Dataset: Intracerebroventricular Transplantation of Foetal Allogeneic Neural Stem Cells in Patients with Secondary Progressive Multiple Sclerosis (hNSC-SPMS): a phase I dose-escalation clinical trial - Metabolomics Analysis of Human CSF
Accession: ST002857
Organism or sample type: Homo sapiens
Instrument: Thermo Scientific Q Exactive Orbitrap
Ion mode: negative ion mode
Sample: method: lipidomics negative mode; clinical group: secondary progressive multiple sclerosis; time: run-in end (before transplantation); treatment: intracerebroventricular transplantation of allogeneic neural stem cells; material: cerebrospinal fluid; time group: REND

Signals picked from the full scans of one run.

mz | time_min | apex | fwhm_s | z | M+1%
253.1559 | 4.08 | 1.0e4 | 19 | - | -
721.1471 | 4.08 | 7.7e3 | 4 | - | -
524.1122 | 4.08 | 7.3e3 | 5 | - | -
231.1348 | 4.09 | 2.3e4 | 73 | - | -
142.0499 | 4.09 | 1.1e4 | 10 | - | -
418.1960 | 4.09 | 1.0e4 | 30 | - | -
270.1463 | 4.09 | 9.4e3 | 17 | - | -
187.1334 | 4.09 | 9.0e3 | 9 | - | -
251.1402 | 4.09 | 8.9e3 | 4 | - | -
376.9878 | 4.09 | 8.8e3 | 10 | - | -
245.1508 | 4.09 | 8.1e3 | 4 | - | -
200.1734 | 4.09 | 8.1e3 | 4 | - | -
272.1508 | 4.09 | 7.2e3 | 2 | - | -
144.0656 | 4.10 | 2.6e4 | 91 | - | -
187.1082 | 4.10 | 1.1e4 | 38 | - | -
361.9898 | 4.10 | 1.1e4 | 8 | - | -
195.0771 | 4.10 | 9.8e3 | 37 | - | -
275.0454 | 4.10 | 9.6e3 | 17 | - | -
226.1082 | 4.10 | 9.4e3 | 5 | - | -
194.9812 | 4.10 | 7.4e3 | 4 | - | -
289.0325 | 4.10 | 6.2e3 | 4 | - | -
234.1248 | 4.11 | 1.0e4 | 27 | - | -
173.0813 | 4.11 | 1.0e4 | 62 | - | -
292.0256 | 4.11 | 9.8e3 | 12 | - | -
198.1243 | 4.11 | 9.3e3 | 4 | - | -
164.0708 | 4.11 | 9.3e3 | 28 | - | -
357.0144 | 4.12 | 9.2e3 | 39 | - | -
177.9674 | 4.12 | 6.8e3 | 3 | - | -
154.0500 | 4.13 | 1.3e4 | 80 | - | -
161.0711 | 4.13 | 8.7e3 | 10 | - | -
279.1638 | 4.13 | 8.4e3 | 4 | - | -
128.0341 | 4.13 | 6.6e3 | 2 | - | -
155.0704 | 4.13 | 6.6e3 | 3 | - | -
152.0819 | 4.14 | 9.2e3 | 11 | - | -
219.1137 | 4.15 | 8.6e3 | 12 | - | -
320.9550 | 4.15 | 8.3e3 | 3 | - | -
473.2185 | 4.15 | 8.1e3 | 5 | - | -
177.9811 | 4.15 | 7.1e3 | 3 | - | -
497.1680 | 4.15 | 6.8e3 | 3 | - | -
202.1444 | 4.15 | 6.2e3 | 4 | - | -
148.0506 | 4.16 | 7.6e3 | 9 | - | -
242.1398 | 4.16 | 8.6e3 | 10 | - | -
134.0460 | 4.16 | 8.4e3 | 7 | - | -
301.0240 | 4.16 | 8.2e3 | 6 | - | -
261.0295 | 4.16 | 7.9e3 | 7 | - | -
160.0970 | 4.16 | 7.7e3 | 13 | - | -
240.1608 | 4.16 | 7.1e3 | 3 | - | -
233.1546 | 4.17 | 8.5e3 | 4 | - | -
192.0773 | 4.17 | 8.0e3 | 4 | - | -
327.1928 | 4.17 | 6.8e3 | 5 | - | -
227.9730 | 4.17 | 6.7e3 | 4 | - | -
1098.9581 | 4.18 | 9.6e3 | 7 | - | -
391.1920 | 4.18 | 7.0e3 | 10 | - | -
596.1022 | 4.18 | 6.7e3 | 5 | - | -
164.9629 | 4.19 | 1.1e4 | 32 | - | -
191.0821 | 4.19 | 9.0e3 | 22 | - | -
175.1332 | 4.19 | 8.7e3 | 4 | - | -
262.1563 | 4.19 | 8.5e3 | 11 | - | -
373.0636 | 4.19 | 8.0e3 | 8 | - | -
239.1588 | 4.19 | 7.1e3 | 2 | - | -
198.1243 | 4.20 | 8.3e3 | 5 | - | -
222.9888 | 4.21 | 1.2e4 | 3 | - | -
169.0862 | 4.21 | 8.7e3 | 4 | - | -
201.1128 | 4.21 | 8.1e3 | 7 | - | -
251.1403 | 4.21 | 6.4e3 | 3 | - | -
159.0767 | 4.21 | 1.8e4 | 70 | - | -
166.0978 | 4.21 | 1.1e4 | 25 | - | -
161.0711 | 4.21 | 8.4e3 | 5 | - | -
217.1190 | 4.22 | 1.6e4 | 79 | - | -
192.1024 | 4.22 | 8.3e3 | 3 | - | -
289.0322 | 4.23 | 7.9e3 | 6 | - | -
240.1606 | 4.23 | 7.5e3 | 3 | - | -
188.0922 | 4.23 | 6.9e3 | 2 | - | -
184.1337 | 4.24 | 8.5e3 | 9 | - | -
449.2948 | 4.24 | 7.3e3 | 6 | - | -
188.0824 | 4.25 | 9.8e3 | 25 | - | -
302.1976 | 4.25 | 8.5e3 | 6 | - | -
471.3004 | 4.25 | 1.7e4 | 39 | - | -
139.0502 | 4.25 | 6.7e3 | 8 | - | -
223.3756 | 4.26 | 1.5e4 | 5 | - | -
125.0708 | 4.26 | 1.0e4 | 11 | - | -
194.0930 | 4.26 | 1.0e4 | 25 | - | -
194.9812 | 4.26 | 9.6e3 | 3 | - | -
229.1443 | 4.26 | 9.1e3 | 30 | - | -
441.2535 | 4.26 | 8.4e3 | 2 | - | -
702.5428 | 4.26 | 7.3e3 | 6 | - | -
227.1077 | 4.26 | 4.3e4 | 73 | - | -
232.9648 | 4.26 | 2.3e4 | 52 | - | -
172.9934 | 4.26 | 9.7e3 | 36 | - | -
215.1287 | 4.26 | 8.5e3 | 3 | - | -
299.2594 | 4.27 | 1.4e4 | 73 | - | -
135.0552 | 4.27 | 7.5e3 | 8 | - | -
989.8353 | 4.28 | 1.4e4 | 34 | 1 | 79
1016.8554 | 4.28 | 1.0e4 | 7 | - | -
292.0618 | 4.28 | 9.7e3 | 10 | - | -
473.2185 | 4.28 | 7.8e3 | 5 | - | -
281.1250 | 4.29 | 1.6e4 | 65 | - | -
330.2919 | 4.29 | 1.3e4 | 51 | - | -
307.1948 | 4.29 | 1.2e4 | 35 | - | -
721.1481 | 4.29 | 1.1e4 | 8 | - | -
259.1219 | 4.29 | 9.8e3 | 19 | - | -
159.1018 | 4.29 | 9.0e3 | 3 | - | -
554.3469 | 4.29 | 8.5e3 | 8 | - | -
475.3834 | 4.29 | 7.4e3 | 3 | - | -
953.8593 | 4.29 | 6.5e4 | 36 | 1 | 71
359.1504 | 4.29 | 1.1e4 | 10 | - | -
596.1222 | 4.29 | 9.9e3 | 8 | - | -
512.3620 | 4.29 | 7.4e3 | 5 | - | -
203.0591 | 4.29 | 7.1e3 | 4 | - | -
407.2658 | 4.30 | 4.3e4 | 77 | - | -
301.0241 | 4.30 | 1.0e4 | 11 | - | -
142.0863 | 4.30 | 7.9e3 | 4 | - | -
695.3003 | 4.30 | 7.5e3 | 4 | - | -
155.9102 | 4.31 | 4.1e4 | 60 | - | -
467.2870 | 4.31 | 3.1e4 | 73 | - | -
1027.8966 | 4.31 | 1.8e4 | 25 | - | -
594.3758 | 4.31 | 1.4e4 | 46 | - | -
300.0443 | 4.31 | 9.6e3 | 6 | - | -
228.1110 | 4.31 | 7.8e3 | 4 | - | -
519.2968 | 4.32 | 1.7e4 | 55 | - | -
365.1645 | 4.32 | 1.5e4 | 51 | - | -
520.3931 | 4.32 | 1.2e4 | 29 | - | -
221.0669 | 4.32 | 1.2e4 | 55 | - | -
680.5508 | 4.32 | 1.1e4 | 24 | - | -
475.3902 | 4.32 | 8.3e3 | 4 | - | -
215.0926 | 4.32 | 7.9e3 | 8 | - | -
145.0860 | 4.32 | 6.9e3 | 5 | - | -
178.9423 | 4.33 | 1.7e4 | 35 | - | -
454.2088 | 4.33 | 1.1e4 | 25 | - | -
956.8629 | 4.33 | 1.1e4 | 30 | - | -
385.1729 | 4.33 | 1.1e4 | 5 | - | -
743.3807 | 4.33 | 9.2e3 | 3 | - | -
200.1733 | 4.33 | 8.9e3 | 11 | - | -
673.0987 | 4.33 | 8.7e3 | 2 | - | -
164.8389 | 4.33 | 2.3e4 | 34 | - | -
200.9041 | 4.33 | 2.3e4 | 48 | - | -
501.0874 | 4.33 | 1.7e4 | 29 | - | -
1097.9557 | 4.33 | 1.2e4 | 33 | - | -
166.8345 | 4.33 | 1.1e4 | 32 | - | -
279.1638 | 4.33 | 1.0e4 | 23 | - | -
468.2894 | 4.33 | 1.0e4 | 52 | - | -
859.7081 | 4.33 | 1.0e4 | 17 | - | -
209.0929 | 4.33 | 9.1e3 | 6 | - | -
391.1921 | 4.33 | 7.9e3 | 7 | - | -
285.2710 | 4.34 | 1.0e4 | 17 | - | -
524.0815 | 4.34 | 8.7e3 | 13 | - | -
220.0138 | 4.34 | 8.4e3 | 5 | - | -
134.0461 | 4.34 | 8.2e3 | 4 | - | -
1073.8473 | 4.34 | 7.6e3 | 4 | - | -
239.0767 | 4.35 | 4.3e4 | 73 | - | -
171.8879 | 4.35 | 3.7e4 | 60 | - | -
375.2940 | 4.35 | 2.9e4 | 31 | - | -
443.2427 | 4.35 | 2.0e4 | 49 | - | -
273.9789 | 4.35 | 1.5e4 | 53 | - | -
279.0396 | 4.35 | 1.3e4 | 53 | - | -
618.4855 | 4.35 | 1.3e4 | 40 | - | -
425.2766 | 4.35 | 1.1e4 | 7 | - | -
160.9730 | 4.35 | 6.8e3 | 5 | - | -
329.2885 | 4.35 | 5.1e4 | 63 | - | -
417.1925 | 4.35 | 4.7e4 | 59 | - | -
702.5446 | 4.35 | 9.8e3 | 3 | - | -
224.0321 | 4.36 | 7.0e4 | 51 | - | -
139.0060 | 4.36 | 3.9e4 | 65 | - | -
365.2661 | 4.36 | 2.5e4 | 28 | - | -
365.2190 | 4.36 | 1.4e4 | 38 | - | -
305.1978 | 4.37 | 7.9e4 | 68 | 1 | 17
572.1126 | 4.37 | 2.1e4 | 29 | - | -
154.9328 | 4.37 | 1.7e4 | 34 | - | -
171.0141 | 4.38 | 9.3e3 | 3 | - | -
702.3370 | 4.38 | 9.0e3 | 14 | - | -
237.9502 | 4.38 | 8.6e3 | 4 | - | -
165.8365 | 4.39 | 3.5e4 | 53 | - | -
191.8576 | 4.39 | 1.8e4 | 33 | - | -
397.2448 | 4.39 | 1.7e4 | 29 | - | -
1098.9582 | 4.39 | 1.0e4 | 14 | - | -
271.9409 | 4.39 | 7.9e3 | 7 | - | -
375.1817 | 4.39 | 6.8e4 | 67 | - | -
571.1122 | 4.39 | 4.2e4 | 29 | - | -
391.3059 | 4.39 | 1.6e4 | 23 | - | -
1028.8989 | 4.39 | 1.4e4 | 24 | - | -
379.0043 | 4.39 | 1.0e4 | 3 | - | -
500.0906 | 4.40 | 3.0e4 | 32 | - | -
237.0287 | 4.40 | 1.1e4 | 23 | - | -
213.9259 | 4.40 | 1.1e4 | 14 | - | -
285.2711 | 4.40 | 1.0e4 | 18 | - | -
664.9840 | 4.40 | 9.8e3 | 13 | - | -
353.2006 | 4.40 | 8.8e3 | 4 | - | -
204.1139 | 4.40 | 7.7e3 | 4 | - | -
126.9039 | 4.40 | 3.1e4 | 77 | - | -
210.9310 | 4.40 | 2.6e4 | 29 | - | -
489.2496 | 4.40 | 2.5e4 | 42 | - | -
168.9133 | 4.40 | 2.1e4 | 29 | - | -
719.3444 | 4.40 | 1.5e4 | 45 | - | -
239.1588 | 4.40 | 1.2e4 | 28 | - | -
146.8657 | 4.40 | 1.2e4 | 38 | - | -
605.4465 | 4.40 | 8.6e3 | 8 | - | -
390.3131 | 4.41 | 1.1e5 | 54 | - | -
311.1691 | 4.41 | 9.8e4 | 69 | - | -
277.1845 | 4.41 | 9.7e4 | 63 | - | -
288.0311 | 4.41 | 7.0e4 | 64 | - | -
509.3622 | 4.41 | 5.8e4 | 40 | - | -
339.2004 | 4.41 | 4.8e4 | 67 | - | -
412.1619 | 4.41 | 4.5e4 | 45 | - | -
173.8850 | 4.41 | 2.7e4 | 55 | - | -
216.8803 | 4.41 | 2.1e4 | 31 | - | -
463.2346 | 4.41 | 2.1e4 | 36 | - | -
245.8950 | 4.41 | 1.8e4 | 25 | - | -
535.4061 | 4.41 | 1.8e4 | 43 | - | -
548.4253 | 4.41 | 1.5e4 | 59 | - | -
705.5722 | 4.41 | 1.3e4 | 37 | - | -
309.1747 | 4.41 | 1.2e4 | 61 | - | -
438.1772 | 4.41 | 1.2e4 | 28 | - | -
643.5760 | 4.41 | 1.0e4 | 21 | - | -
192.8558 | 4.41 | 9.9e3 | 21 | - | -
473.2186 | 4.41 | 9.6e3 | 4 | - | -
721.1480 | 4.41 | 9.3e3 | 4 | - | -
142.0192 | 4.41 | 8.7e3 | 2 | - | -
236.9852 | 4.41 | 8.5e3 | 11 | - | -
453.1693 | 4.42 | 4.2e4 | 62 | 1 | 28
163.8395 | 4.42 | 3.4e4 | 58 | - | -
157.9074 | 4.42 | 3.3e4 | 59 | - | -
469.0297 | 4.42 | 3.2e4 | 29 | - | -
288.9958 | 4.42 | 2.3e4 | 32 | - | -
376.1855 | 4.42 | 2.2e4 | 26 | - | -
326.1881 | 4.42 | 2.2e4 | 39 | - | -
447.1346 | 4.42 | 1.9e4 | 62 | - | -
414.1586 | 4.42 | 1.6e4 | 34 | - | -
223.3756 | 4.42 | 1.6e4 | 5 | - | -
243.1795 | 4.42 | 1.1e4 | 27 | - | -
346.0121 | 4.42 | 1.1e4 | 17 | - | -
719.1499 | 4.42 | 1.1e4 | 31 | - | -
773.6347 | 4.42 | 1.0e4 | 22 | - | -
429.1242 | 4.42 | 9.5e3 | 25 | - | -
207.1387 | 4.42 | 9.2e3 | 5 | - | -
135.0440 | 4.42 | 7.5e3 | 5 | - | -
263.9501 | 4.43 | 3.7e4 | 34 | - | -
573.1094 | 4.43 | 2.6e4 | 31 | - | -
524.1123 | 4.43 | 1.9e4 | 23 | - | -
422.1914 | 4.43 | 1.7e4 | 30 | - | -
205.9974 | 4.43 | 9.3e3 | 13 | - | -
199.1084 | 4.43 | 8.7e3 | 10 | - | -
225.9264 | 4.44 | 6.0e4 | 64 | - | -
206.9742 | 4.44 | 3.1e4 | 34 | - | -
762.3946 | 4.44 | 1.0e4 | 7 | - | -
388.1771 | 4.44 | 8.4e3 | 5 | - | -
227.9731 | 4.44 | 8.4e3 | 8 | - | -
159.9780 | 4.44 | 7.9e3 | 5 | - | -
126.0548 | 4.44 | 7.4e3 | 4 | - | -
387.0267 | 4.44 | 5.4e4 | 33 | - | -
162.8416 | 4.44 | 2.4e4 | 46 | - | -
551.0332 | 4.44 | 2.2e4 | 26 | - | -
343.1919 | 4.44 | 1.9e4 | 60 | - | -
278.1882 | 4.44 | 1.7e4 | 58 | - | -
320.9981 | 4.44 | 1.4e4 | 26 | - | -
731.0135 | 4.44 | 1.3e4 | 8 | - | -
413.2224 | 4.44 | 1.1e4 | 24 | - | -
159.9045 | 4.44 | 9.7e3 | 19 | - | -
164.0708 | 4.44 | 8.8e3 | 5 | - | -
305.2160 | 4.45 | 2.2e4 | 61 | - | -
212.9274 | 4.45 | 1.3e4 | 27 | - | -
387.0978 | 4.45 | 1.2e4 | 38 | - | -
209.0852 | 4.45 | 1.1e4 | 21 | - | -
448.0648 | 4.45 | 9.7e3 | 6 | - | -
596.1220 | 4.45 | 8.6e3 | 2 | - | -
391.3166 | 4.46 | 1.4e4 | 51 | - | -
704.5987 | 4.46 | 1.0e4 | 24 | - | -
187.1333 | 4.46 | 9.2e3 | 9 | - | -
325.1847 | 4.46 | 8.2e4 | 68 | - | -
291.2004 | 4.46 | 6.0e4 | 66 | - | -
567.2970 | 4.46 | 1.7e4 | 33 | - | -
197.9297 | 4.46 | 1.5e4 | 39 | - | -
373.0634 | 4.46 | 1.0e4 | 4 | - | -
156.1021 | 4.46 | 9.2e3 | 10 | - | -
171.0142 | 4.46 | 8.6e3 | 5 | - | -
231.1432 | 4.46 | 8.4e3 | 2 | - | -
473.2185 | 4.47 | 9.6e3 | 4 | - | -
150.0550 | 4.47 | 6.8e3 | 5 | - | -
193.8538 | 4.48 | 9.3e3 | 17 | - | -
164.9626 | 4.48 | 8.7e3 | 4 | - | -
524.0812 | 4.48 | 8.6e3 | 4 | - | -
198.8394 | 4.48 | 8.5e3 | 17 | - | -
161.9127 | 4.48 | 7.0e3 | 6 | - | -
166.9929 | 4.49 | 3.2e4 | 83 | - | -
413.1552 | 4.49 | 5.9e4 | 32 | - | -
181.0534 | 4.49 | 1.4e4 | 65 | - | -
159.1017 | 4.49 | 9.6e3 | 11 | - | -
285.1136 | 4.49 | 7.1e3 | 3 | - | -
301.1449 | 4.50 | 6.6e4 | 70 | - | -
567.0065 | 4.50 | 2.2e4 | 25 | - | -
701.3341 | 4.50 | 2.0e4 | 40 | 1 | 54
455.2023 | 4.50 | 1.4e4 | 26 | - | -
206.0934 | 4.50 | 8.7e3 | 8 | - | -
793.3800 | 4.50 | 6.8e3 | 2 | - | -
477.2138 | 4.51 | 3.6e4 | 58 | - | -
137.0266 | 4.51 | 1.4e4 | 41 | - | -
177.9675 | 4.51 | 1.2e4 | 28 | - | -
237.1243 | 4.51 | 7.5e3 | 4 | - | -
337.9452 | 4.51 | 7.4e3 | 4 | - | -
441.2534 | 4.52 | 8.6e3 | 8 | - | -
379.0043 | 4.52 | 7.6e3 | 4 | - | -
198.9072 | 4.52 | 5.5e4 | 61 | - | -
211.9291 | 4.52 | 2.3e4 | 28 | - | -
312.1726 | 4.52 | 1.9e4 | 61 | - | -
511.2342 | 4.52 | 1.8e4 | 67 | - | -
320.9904 | 4.52 | 8.0e3 | 4 | - | -
153.8676 | 4.52 | 6.7e3 | 3 | - | -
478.2533 | 4.53 | 6.4e4 | 63 | - | -
179.9549 | 4.53 | 3.3e4 | 32 | - | -
548.4249 | 4.53 | 1.0e4 | 13 | - | -
367.3585 | 4.53 | 8.1e3 | 5 | - | -
321.0507 | 4.53 | 8.1e3 | 3 | - | -
746.9870 | 4.53 | 7.5e3 | 4 | - | -
242.1761 | 4.54 | 5.6e4 | 82 | - | -
418.1962 | 4.54 | 1.3e4 | 27 | - | -
574.1101 | 4.54 | 1.2e4 | 30 | - | -
169.0862 | 4.54 | 9.4e3 | 27 | - | -
167.0193 | 4.54 | 8.1e3 | 4 | - | -
275.0453 | 4.54 | 8.0e3 | 3 | - | -
177.1026 | 4.54 | 7.4e3 | 7 | - | -
527.2566 | 4.54 | 1.5e4 | 30 | - | -
289.0324 | 4.54 | 1.0e4 | 21 | - | -
615.2968 | 4.54 | 8.1e3 | 5 | - | -
204.1139 | 4.54 | 8.0e3 | 3 | - | -
231.0903 | 4.54 | 7.9e3 | 4 | - | -
187.8842 | 4.55 | 7.5e3 | 5 | - | -
437.2091 | 4.56 | 3.6e4 | 36 | - | -
633.0360 | 4.56 | 1.4e4 | 28 | - | -
205.0900 | 4.56 | 1.4e4 | 65 | - | -
144.8686 | 4.56 | 1.1e4 | 36 | - | -
265.1483 | 4.57 | 5.7e4 | 65 | - | -
297.1532 | 4.57 | 3.7e4 | 67 | - | -
165.0581 | 4.57 | 1.6e4 | 54 | - | -
503.2023 | 4.57 | 1.5e4 | 37 | - | -
695.3002 | 4.57 | 1.3e4 | 10 | - | -
596.1223 | 4.57 | 1.1e4 | 9 | - | -
320.9902 | 4.57 | 1.1e4 | 4 | - | -
673.0988 | 4.57 | 1.0e4 | 13 | - | -
473.2188 | 4.57 | 1.0e4 | 8 | - | -
459.3276 | 4.57 | 7.5e3 | 4 | - | -
203.0591 | 4.57 | 7.2e3 | 3 | - | -
501.2055 | 4.57 | 3.7e4 | 52 | - | -
195.0771 | 4.57 | 7.9e3 | 3 | - | -
290.9693 | 4.59 | 1.1e4 | 22 | - | -
200.1733 | 4.59 | 8.9e3 | 10 | - | -
164.0708 | 4.59 | 8.6e3 | 5 | - | -
455.1657 | 4.59 | 1.6e4 | 40 | - | -
497.1678 | 4.59 | 1.0e4 | 3 | - | -
228.1110 | 4.59 | 9.0e3 | 11 | - | -
339.3271 | 4.59 | 8.8e3 | 10 | - | -
135.0440 | 4.59 | 7.0e3 | 7 | - | -
223.3757 | 4.60 | 1.9e4 | 3 | - | -
167.8336 | 4.60 | 1.4e4 | 53 | - | -
378.9846 | 4.60 | 1.1e4 | 21 | - | -
554.3468 | 4.60 | 1.1e4 | 6 | - | -
425.2766 | 4.60 | 8.7e3 | 5 | - | -
659.3233 | 4.60 | 7.4e3 | 3 | - | -
201.1128 | 4.60 | 7.0e3 | 4 | - | -
293.1801 | 4.61 | 2.5e4 | 64 | - | -
485.0040 | 4.61 | 1.9e4 | 28 | - | -
649.0104 | 4.61 | 1.8e4 | 27 | - | -
265.9474 | 4.61 | 1.5e4 | 29 | - | -
582.9807 | 4.61 | 1.3e4 | 23 | - | -
502.2087 | 4.61 | 1.3e4 | 33 | - | -
218.8763 | 4.61 | 1.1e4 | 31 | - | -
292.0618 | 4.61 | 8.5e3 | 5 | - | -
453.2055 | 4.62 | 3.1e4 | 32 | - | -
196.8422 | 4.62 | 1.3e4 | 35 | - | -
731.0134 | 4.62 | 1.1e4 | 9 | - | -
213.9259 | 4.62 | 8.3e3 | 4 | - | -
152.9357 | 4.63 | 2.1e4 | 30 | - | -
391.1921 | 4.63 | 8.1e3 | 8 | - | -
142.0499 | 4.63 | 7.1e3 | 4 | - | -
199.0972 | 4.63 | 6.6e3 | 4 | - | -
526.2532 | 4.63 | 6.1e4 | 65 | - | -
302.1481 | 4.63 | 1.5e4 | 53 | - | -
159.9046 | 4.63 | 8.2e3 | 3 | - | -
159.9780 | 4.63 | 8.2e3 | 3 | - | -
664.9840 | 4.63 | 7.4e3 | 4 | - | -
421.1874 | 4.64 | 6.6e4 | 72 | - | -
292.2037 | 4.64 | 1.1e4 | 60 | - | -
282.2523 | 4.64 | 1.0e4 | 21 | - | -
227.9731 | 4.64 | 1.0e4 | 10 | - | -
207.1386 | 4.64 | 1.0e4 | 11 | - | -
762.3952 | 4.64 | 8.2e3 | 5 | - | -
618.4850 | 4.65 | 1.1e4 | 8 | - | -
275.0454 | 4.65 | 7.7e3 | 5 | - | -
357.1416 | 4.66 | 1.2e4 | 56 | - | -
340.2036 | 4.66 | 9.8e3 | 29 | - | -
221.0670 | 4.66 | 8.3e3 | 9 | - | -
171.0656 | 4.66 | 7.9e3 | 6 | - | -
403.0008 | 4.66 | 2.6e4 | 27 | - | -
189.8609 | 4.66 | 2.5e4 | 31 | - | -
478.2172 | 4.66 | 1.3e4 | 23 | - | -
289.0321 | 4.66 | 1.1e4 | 2 | - | -
306.2008 | 4.66 | 9.9e3 | 13 | - | -
215.0926 | 4.66 | 8.4e3 | 9 | - | -
222.9520 | 4.68 | 2.4e4 | 30 | - | -
761.3912 | 4.68 | 1.7e4 | 60 | - | -
164.9625 | 4.68 | 8.2e3 | 8 | - | -
490.2536 | 4.68 | 7.6e3 | 2 | - | -
